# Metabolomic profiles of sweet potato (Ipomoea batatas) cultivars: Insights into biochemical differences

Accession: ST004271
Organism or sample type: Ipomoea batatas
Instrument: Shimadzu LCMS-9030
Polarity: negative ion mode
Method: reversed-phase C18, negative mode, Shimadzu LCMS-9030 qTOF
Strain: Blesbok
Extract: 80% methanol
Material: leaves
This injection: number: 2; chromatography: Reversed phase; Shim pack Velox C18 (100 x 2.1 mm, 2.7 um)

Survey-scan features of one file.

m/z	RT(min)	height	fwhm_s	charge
515.6989	4.00	1.6e3	4	-
515.5400	4.00	1.5e3	4	-
575.1425	4.00	1.3e3	6	-
871.2175	4.00	1.2e3	6	-
692.1368	4.00	1.1e3	8	-
517.5943	4.00	9.1e2	3	-
852.1662	4.00	8.7e2	5	-
820.2247	4.00	8.3e2	5	-
516.2532	4.00	3.1e3	1	-
489.1048	4.00	2.9e3	4	1
678.2929	4.00	1.8e3	1	-
132.9956	4.00	1.6e3	2	-
515.4830	4.00	1.4e3	2	-
541.1919	4.00	1.3e3	11	-
635.2741	4.00	9.4e2	4	-
515.3808	4.01	2.0e3	1	-
579.1376	4.01	1.7e3	5	1
193.3944	4.01	1.4e3	1	-
433.1863	4.01	1.3e3	4	-
393.1769	4.01	1.0e3	6	-
307.1398	4.01	9.6e2	2	-
329.1142	4.01	9.5e2	4	-
616.1619	4.01	1.5e3	5	1
553.1964	4.01	1.4e3	5	-
515.8706	4.01	1.3e3	2	-
430.1806	4.01	1.1e3	6	-
193.2106	4.01	9.6e2	1	-
550.1693	4.01	8.3e2	3	-
943.2374	4.01	8.3e2	2	-
701.1309	4.02	2.5e3	6	-
349.1508	4.02	2.0e3	4	-
611.1791	4.02	2.0e3	9	-
548.2326	4.02	1.7e3	3	-
681.1618	4.02	9.2e2	1	-
525.1625	4.02	8.6e2	6	-
239.1292	4.02	1.9e3	6	-
629.1916	4.02	1.2e3	8	-
553.1916	4.02	1.2e3	3	-
715.1302	4.02	1.0e3	9	-
861.2363	4.02	9.1e2	4	-
